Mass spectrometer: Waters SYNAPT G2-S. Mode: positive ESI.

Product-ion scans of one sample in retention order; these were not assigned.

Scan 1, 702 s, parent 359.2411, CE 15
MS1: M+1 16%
VERY STRONG (>60%): 359.241. MEDIUM (5-25%): 235.084	315.018	197.840. WEAK (<5%): 214.869	313.344	357.442.

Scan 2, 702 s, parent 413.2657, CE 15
VERY STRONG (>60%): 393.339	292.191	329.170	165.116	203.029	185.134	248.094. STRONG (25-60%): 413.262.

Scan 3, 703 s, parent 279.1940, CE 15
VERY STRONG (>60%): 173.052	174.056	201.044. STRONG (25-60%): 171.038	201.050	242.248	225.121	169.088	147.037	218.155	273.014	183.033	257.290	133.022.

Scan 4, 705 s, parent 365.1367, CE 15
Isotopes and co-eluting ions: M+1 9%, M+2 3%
VERY STRONG (>60%): 237.115	329.236	108.928	365.135.

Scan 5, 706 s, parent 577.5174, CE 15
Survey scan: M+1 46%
VERY STRONG (>60%): 577.522. MEDIUM (5-25%): 292.844	199.012	469.711	440.385	191.929	410.045	265.250.

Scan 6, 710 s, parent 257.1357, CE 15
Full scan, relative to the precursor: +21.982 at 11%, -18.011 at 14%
VERY STRONG (>60%): 162.129	187.117	188.107. STRONG (25-60%): 173.070	242.099	107.057	184.018	197.112	159.089	156.085	230.138	198.089	137.111	192.082.

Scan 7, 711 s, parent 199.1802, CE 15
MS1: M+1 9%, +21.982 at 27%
VERY STRONG (>60%): 130.064	119.067.

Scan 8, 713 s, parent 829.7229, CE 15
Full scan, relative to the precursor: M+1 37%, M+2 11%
VERY STRONG (>60%): 829.723. MEDIUM (5-25%): 551.493	552.509	574.490	494.400	574.479	826.273	350.039	551.507	486.932	575.885	313.280	147.005	479.156.

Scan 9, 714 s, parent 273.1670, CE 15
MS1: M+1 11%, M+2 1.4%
VERY STRONG (>60%): 273.165. STRONG (25-60%): 231.126	147.093	192.148	200.106	131.074	132.083	201.047	192.138	232.132.

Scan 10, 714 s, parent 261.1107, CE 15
VERY STRONG (>60%): 123.046	231.104	130.071. STRONG (25-60%): 171.193	218.087	221.109	183.063	239.869	162.125	119.071	134.096	204.102	132.068	141.071.

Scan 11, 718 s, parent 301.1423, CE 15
VERY STRONG (>60%): 138.100	243.167	223.122. STRONG (25-60%): 289.087	241.168.

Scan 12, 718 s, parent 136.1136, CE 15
VERY STRONG (>60%): 120.082	123.083. STRONG (25-60%): 121.088	136.114.

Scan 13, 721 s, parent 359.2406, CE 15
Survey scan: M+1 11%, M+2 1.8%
VERY STRONG (>60%): 359.242. MEDIUM (5-25%): 170.946	299.191. WEAK (<5%): 313.196	186.106	333.266	314.107	140.063	247.065.

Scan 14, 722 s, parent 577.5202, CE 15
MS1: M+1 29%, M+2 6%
VERY STRONG (>60%): 577.521	482.977	345.063	184.884	238.929. STRONG (25-60%): 332.671	560.139	111.115	265.255	123.117	403.189	400.328	483.918	108.091.

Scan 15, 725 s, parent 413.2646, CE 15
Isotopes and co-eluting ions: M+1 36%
VERY STRONG (>60%): 335.021	182.142	216.969	301.143	328.960	347.183. STRONG (25-60%): 179.956	348.672	413.269	180.986	382.777.

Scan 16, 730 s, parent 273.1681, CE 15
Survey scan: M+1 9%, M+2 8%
VERY STRONG (>60%): 273.170	153.109	172.120	115.057	201.113. STRONG (25-60%): 190.133	247.123	202.069	148.102.

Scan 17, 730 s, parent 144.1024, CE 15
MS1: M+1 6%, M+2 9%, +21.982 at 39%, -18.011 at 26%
VERY STRONG (>60%): 131.070. STRONG (25-60%): 117.639	144.100	118.066.

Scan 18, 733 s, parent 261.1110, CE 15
VERY STRONG (>60%): 261.114	247.805	204.105	205.133. STRONG (25-60%): 120.078	232.100	108.079	221.173.

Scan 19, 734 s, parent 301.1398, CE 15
VERY STRONG (>60%): 255.153. STRONG (25-60%): 204.174	258.126	204.179.

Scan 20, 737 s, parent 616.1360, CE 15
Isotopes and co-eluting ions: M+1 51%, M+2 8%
VERY STRONG (>60%): 243.256	443.424	268.995. STRONG (25-60%): 480.036	616.142	540.113	552.810	460.101	613.533.

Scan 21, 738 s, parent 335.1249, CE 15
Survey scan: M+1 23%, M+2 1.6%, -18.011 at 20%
VERY STRONG (>60%): 324.555. STRONG (25-60%): 253.117	278.156.

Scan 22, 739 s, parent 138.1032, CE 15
VERY STRONG (>60%): 123.102.

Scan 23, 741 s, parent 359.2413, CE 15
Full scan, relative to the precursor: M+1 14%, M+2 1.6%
VERY STRONG (>60%): 359.244. MEDIUM (5-25%): 349.774	249.896	271.772	300.842	145.051. WEAK (<5%): 292.766	170.062	216.159	237.206	198.091	230.880	329.373.

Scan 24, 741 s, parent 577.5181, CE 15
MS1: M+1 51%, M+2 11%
VERY STRONG (>60%): 577.522. STRONG (25-60%): 577.512	265.249. MEDIUM (5-25%): 329.815	299.698	383.311	500.577	389.340	247.250	407.750.

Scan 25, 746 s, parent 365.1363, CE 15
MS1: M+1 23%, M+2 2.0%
VERY STRONG (>60%): 326.337	243.102.

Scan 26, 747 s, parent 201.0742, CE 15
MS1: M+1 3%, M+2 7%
VERY STRONG (>60%): 160.101	173.105	163.125	162.105. STRONG (25-60%): 141.045.

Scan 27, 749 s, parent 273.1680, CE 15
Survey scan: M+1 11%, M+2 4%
VERY STRONG (>60%): 273.168. STRONG (25-60%): 132.044	115.095	223.799	176.146	176.117	203.129	201.043	252.099. MEDIUM (5-25%): 174.127	103.056	173.104	212.969	161.117.

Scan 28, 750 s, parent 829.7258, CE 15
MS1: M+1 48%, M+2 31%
VERY STRONG (>60%): 829.720. MEDIUM (5-25%): 573.486	527.930	577.519	551.508	574.483	444.232	551.490. WEAK (<5%): 581.136	678.711	178.156	302.900	355.066	415.042.

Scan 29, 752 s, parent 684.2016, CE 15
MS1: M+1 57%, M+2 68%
VERY STRONG (>60%): 355.071	221.084	342.017. STRONG (25-60%): 341.021	429.087	267.000	207.030	281.052	341.013. MEDIUM (5-25%): 611.027	368.314	684.202	430.085	191.002.

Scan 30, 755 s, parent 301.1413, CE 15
VERY STRONG (>60%): 213.114	135.089	288.177. STRONG (25-60%): 162.102	212.234	147.095	182.842	144.081	241.106	255.161	185.152.

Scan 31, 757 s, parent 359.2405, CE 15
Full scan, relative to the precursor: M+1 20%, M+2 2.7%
VERY STRONG (>60%): 359.243. MEDIUM (5-25%): 267.856	350.231	103.008	206.784	209.120	249.137. WEAK (<5%): 249.120	300.300.

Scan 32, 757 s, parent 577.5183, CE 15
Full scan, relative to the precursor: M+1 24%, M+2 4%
VERY STRONG (>60%): 577.514. STRONG (25-60%): 241.018	115.110	351.107	301.216. MEDIUM (5-25%): 501.381	537.104	545.765.

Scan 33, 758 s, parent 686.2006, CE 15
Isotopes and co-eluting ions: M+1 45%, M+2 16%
VERY STRONG (>60%): 343.015	342.022	430.093. STRONG (25-60%): 207.032	341.022	433.301	537.485	529.101	405.236	429.096	356.169	281.046	267.997. MEDIUM (5-25%): 431.088.

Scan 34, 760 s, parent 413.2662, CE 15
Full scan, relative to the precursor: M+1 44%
VERY STRONG (>60%): 144.833	396.897. STRONG (25-60%): 339.339	333.858	214.014	371.166	398.313	264.303	397.219.

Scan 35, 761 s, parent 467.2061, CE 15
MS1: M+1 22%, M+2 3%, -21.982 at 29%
VERY STRONG (>60%): 467.205. MEDIUM (5-25%): 244.956	451.229	347.408	413.274	241.090	369.657	411.145	198.963	217.046	226.198	452.300	389.428	315.266.

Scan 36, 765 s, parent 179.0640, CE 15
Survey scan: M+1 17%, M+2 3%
VERY STRONG (>60%): 164.042	137.026. STRONG (25-60%): 146.090	122.097	140.069	136.021.

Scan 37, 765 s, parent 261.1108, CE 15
VERY STRONG (>60%): 194.040	219.154	246.192	120.081. STRONG (25-60%): 244.137	158.072	244.209	105.068.

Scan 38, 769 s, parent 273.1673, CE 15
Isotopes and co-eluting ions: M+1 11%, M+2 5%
VERY STRONG (>60%): 273.167	133.044	133.089	244.095. STRONG (25-60%): 177.148	234.099	157.059	121.053	145.074	147.104	226.016	218.115	213.107.

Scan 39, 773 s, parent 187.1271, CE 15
VERY STRONG (>60%): 174.092	173.093. STRONG (25-60%): 148.083	160.086.

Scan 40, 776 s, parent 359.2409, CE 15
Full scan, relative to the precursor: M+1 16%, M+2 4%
VERY STRONG (>60%): 359.241. MEDIUM (5-25%): 174.107. WEAK (<5%): 185.136	330.345	236.103	331.963	271.738	328.233	190.009.

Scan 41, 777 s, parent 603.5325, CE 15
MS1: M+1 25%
VERY STRONG (>60%): 603.533. MEDIUM (5-25%): 381.023	399.180	582.991	495.264	265.254	327.072	481.835	109.104	591.210	422.221. WEAK (<5%): 235.128	293.210.

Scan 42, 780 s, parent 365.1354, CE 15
VERY STRONG (>60%): 286.756	240.124	316.373. STRONG (25-60%): 244.188.

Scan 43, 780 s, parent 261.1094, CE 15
VERY STRONG (>60%): 119.086	203.138	157.066	204.157. STRONG (25-60%): 128.048	184.112.

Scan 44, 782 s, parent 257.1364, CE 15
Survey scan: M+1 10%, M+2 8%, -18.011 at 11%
VERY STRONG (>60%): 235.766	182.068	160.097	173.102. STRONG (25-60%): 226.100	257.138.

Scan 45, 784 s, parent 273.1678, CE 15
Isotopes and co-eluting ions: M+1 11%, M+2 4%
VERY STRONG (>60%): 273.169	245.012	155.062. STRONG (25-60%): 146.132	169.093	216.015	134.094	160.088	190.064	107.025	174.066	181.080	204.064	232.152.

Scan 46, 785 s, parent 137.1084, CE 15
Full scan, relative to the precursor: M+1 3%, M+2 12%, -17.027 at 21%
VERY STRONG (>60%): 123.068.

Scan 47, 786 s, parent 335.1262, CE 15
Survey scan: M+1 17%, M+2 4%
VERY STRONG (>60%): 333.063	266.189	166.160	335.125	189.126	305.182. STRONG (25-60%): 117.132.

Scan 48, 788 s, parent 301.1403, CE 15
VERY STRONG (>60%): 283.122	283.163	255.158	160.116	261.117. STRONG (25-60%): 282.877	205.180	138.848	224.153.

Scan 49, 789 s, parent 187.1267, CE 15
VERY STRONG (>60%): 171.069	146.082	148.087	110.059	164.015.

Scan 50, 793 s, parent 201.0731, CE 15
VERY STRONG (>60%): 121.091. STRONG (25-60%): 128.144.

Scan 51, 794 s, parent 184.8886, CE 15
VERY STRONG (>60%): 183.102	131.060	155.073	118.054.

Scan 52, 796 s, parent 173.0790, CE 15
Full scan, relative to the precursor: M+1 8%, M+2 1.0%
VERY STRONG (>60%): 148.085	132.084	158.096	109.076	158.090	160.097. STRONG (25-60%): 142.050	159.091	158.081	117.047.

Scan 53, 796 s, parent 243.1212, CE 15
VERY STRONG (>60%): 187.076	121.088	184.890. STRONG (25-60%): 203.124	100.076	107.968	162.104	184.115	132.078	185.064	226.115	126.009.

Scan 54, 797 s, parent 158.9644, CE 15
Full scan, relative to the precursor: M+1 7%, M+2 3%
VERY STRONG (>60%): 120.054	119.069	143.073. STRONG (25-60%): 115.058	157.086	157.080	116.061.

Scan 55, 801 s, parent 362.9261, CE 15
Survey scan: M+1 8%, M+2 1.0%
VERY STRONG (>60%): 158.966	197.084. STRONG (25-60%): 306.746	325.250	323.177	239.136	196.084	151.122	323.167	285.133	280.002	106.053	203.051. MEDIUM (5-25%): 174.105.

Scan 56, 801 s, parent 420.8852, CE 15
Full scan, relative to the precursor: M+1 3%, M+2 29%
VERY STRONG (>60%): 137.075	140.067. STRONG (25-60%): 280.134	175.097	341.262	285.079	179.119	280.039	217.019	230.141	252.131	321.144	355.182	408.190.

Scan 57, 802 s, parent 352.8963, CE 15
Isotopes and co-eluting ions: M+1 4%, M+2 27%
VERY STRONG (>60%): 124.087	215.096	148.087. STRONG (25-60%): 230.142	190.120	213.112	255.123. MEDIUM (5-25%): 151.099	134.071	231.125	149.074	172.091	254.141	229.143.

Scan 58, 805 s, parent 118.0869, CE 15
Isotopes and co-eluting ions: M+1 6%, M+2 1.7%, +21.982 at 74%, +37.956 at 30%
VERY STRONG (>60%): 118.086.

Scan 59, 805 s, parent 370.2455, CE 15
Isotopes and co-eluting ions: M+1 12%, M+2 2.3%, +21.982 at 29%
VERY STRONG (>60%): 170.930. STRONG (25-60%): 270.855	124.085	252.826	244.876	344.909	116.933	230.850	140.917	228.862	180.859	282.128	204.873	217.862.

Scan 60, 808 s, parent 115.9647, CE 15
VERY STRONG (>60%): 107.943	104.111.

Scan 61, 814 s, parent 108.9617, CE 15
VERY STRONG (>60%): 106.755.

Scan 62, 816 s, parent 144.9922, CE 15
VERY STRONG (>60%): 140.851. STRONG (25-60%): 105.954	104.011	117.758. MEDIUM (5-25%): 107.547.

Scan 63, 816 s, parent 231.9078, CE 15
VERY STRONG (>60%): 132.905. STRONG (25-60%): 150.914. MEDIUM (5-25%): 148.971	152.904	149.908	132.888	168.960	191.943	194.903	197.924	150.023	153.023	122.970	140.982.

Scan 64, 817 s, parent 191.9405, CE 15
VERY STRONG (>60%): 133.941. STRONG (25-60%): 113.963	132.905. MEDIUM (5-25%): 107.051	158.084	135.048	112.966	136.052	112.971	130.965.

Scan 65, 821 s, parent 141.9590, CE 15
VERY STRONG (>60%): 114.047	102.954	100.956.

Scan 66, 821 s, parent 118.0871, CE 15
VERY STRONG (>60%): 112.980.

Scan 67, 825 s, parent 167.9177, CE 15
VERY STRONG (>60%): 112.958	102.972. STRONG (25-60%): 129.017	110.960.

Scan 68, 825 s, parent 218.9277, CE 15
VERY STRONG (>60%): 138.963	120.954	156.973. STRONG (25-60%): 118.977	110.975. MEDIUM (5-25%): 137.982	115.974	136.931	155.883	143.073	100.919	158.989	118.920	158.966.

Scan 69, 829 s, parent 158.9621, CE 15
VERY STRONG (>60%): 121.957	129.071	117.935	100.533.

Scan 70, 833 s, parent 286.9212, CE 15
VERY STRONG (>60%): 209.874. STRONG (25-60%): 227.884. MEDIUM (5-25%): 210.876	211.873	211.869	111.894	151.863	197.057	134.895	212.869	171.856	207.872	169.905	247.893.

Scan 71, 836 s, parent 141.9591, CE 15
VERY STRONG (>60%): 100.957.

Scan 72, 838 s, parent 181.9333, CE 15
VERY STRONG (>60%): 175.723	124.931	161.341.

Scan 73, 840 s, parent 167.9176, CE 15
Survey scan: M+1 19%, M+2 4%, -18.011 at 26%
VERY STRONG (>60%): 112.958	112.955	143.084	107.075	126.104. STRONG (25-60%): 122.925.

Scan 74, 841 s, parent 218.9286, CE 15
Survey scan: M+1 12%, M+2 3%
VERY STRONG (>60%): 120.952	133.912	136.933. STRONG (25-60%): 166.929	138.937. MEDIUM (5-25%): 121.918	151.916	180.081	107.904	151.924	140.959	162.974	111.868	211.863.

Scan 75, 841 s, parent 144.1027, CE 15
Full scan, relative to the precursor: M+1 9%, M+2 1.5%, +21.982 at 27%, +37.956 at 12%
VERY STRONG (>60%): 144.101.

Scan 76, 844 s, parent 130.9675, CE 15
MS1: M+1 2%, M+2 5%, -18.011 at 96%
VERY STRONG (>60%): 115.963.

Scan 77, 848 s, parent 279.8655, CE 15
VERY STRONG (>60%): 198.932. STRONG (25-60%): 201.048	187.904	180.917	156.895	205.864	204.839. MEDIUM (5-25%): 139.955	241.954	196.919	213.165	187.850	209.873	245.891.

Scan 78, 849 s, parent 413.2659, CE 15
VERY STRONG (>60%): 249.839	339.834	311.838. STRONG (25-60%): 310.300	248.833	288.818	318.809	223.876	309.819	335.797	413.270	267.845	293.820	329.846.

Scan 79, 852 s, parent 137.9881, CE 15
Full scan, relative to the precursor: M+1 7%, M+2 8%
VERY STRONG (>60%): 118.922	109.027.

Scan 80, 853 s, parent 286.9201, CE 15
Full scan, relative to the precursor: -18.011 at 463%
VERY STRONG (>60%): 209.874. MEDIUM (5-25%): 212.870	211.872	227.891	228.893	229.879	150.914	112.900	227.881	226.031	145.008	250.899	228.884	179.905.

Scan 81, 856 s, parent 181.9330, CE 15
VERY STRONG (>60%): 111.459	132.908	140.041.

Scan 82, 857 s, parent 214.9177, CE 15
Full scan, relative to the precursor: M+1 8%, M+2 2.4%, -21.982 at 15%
VERY STRONG (>60%): 118.921	132.904. STRONG (25-60%): 185.936	134.944. MEDIUM (5-25%): 131.955	180.985	173.927	109.896.

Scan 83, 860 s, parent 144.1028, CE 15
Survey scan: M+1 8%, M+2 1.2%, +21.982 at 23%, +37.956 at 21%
VERY STRONG (>60%): 144.105.

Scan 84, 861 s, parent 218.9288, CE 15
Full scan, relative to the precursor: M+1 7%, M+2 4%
VERY STRONG (>60%): 118.921	133.910. STRONG (25-60%): 204.086	136.929	180.985	155.088	132.910	131.921	177.050	163.038	154.940	142.063	171.859. MEDIUM (5-25%): 144.894.

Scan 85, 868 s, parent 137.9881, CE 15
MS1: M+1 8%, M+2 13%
VERY STRONG (>60%): 125.024	124.957.

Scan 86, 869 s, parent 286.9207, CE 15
VERY STRONG (>60%): 209.874. STRONG (25-60%): 227.884	192.872. MEDIUM (5-25%): 211.870	210.873	250.904	207.880	166.933	189.872	244.963	228.886	190.225. WEAK (<5%): 252.893	111.891.

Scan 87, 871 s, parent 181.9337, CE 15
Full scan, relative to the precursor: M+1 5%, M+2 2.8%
VERY STRONG (>60%): 151.432. STRONG (25-60%): 116.933	175.995.

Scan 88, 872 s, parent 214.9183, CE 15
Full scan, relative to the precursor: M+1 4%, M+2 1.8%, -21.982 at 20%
VERY STRONG (>60%): 118.920	136.932	187.056	116.932	210.892	211.868. STRONG (25-60%): 138.967	160.932	167.919.

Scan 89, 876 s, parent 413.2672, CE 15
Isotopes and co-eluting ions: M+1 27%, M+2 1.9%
VERY STRONG (>60%): 249.841	285.853. STRONG (25-60%): 339.833	250.840	276.926	264.796	278.847	192.852	309.843	248.840	133.064	242.869	314.872	329.846.

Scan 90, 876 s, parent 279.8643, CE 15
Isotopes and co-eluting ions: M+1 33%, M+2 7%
VERY STRONG (>60%): 201.045. STRONG (25-60%): 240.873	227.881	133.903	166.937	209.875	129.903. MEDIUM (5-25%): 239.893	180.920	171.038	186.970	149.911	154.078	198.878.

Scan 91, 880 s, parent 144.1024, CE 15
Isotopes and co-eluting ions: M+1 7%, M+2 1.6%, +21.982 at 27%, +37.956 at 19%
VERY STRONG (>60%): 144.103. MEDIUM (5-25%): 119.048.
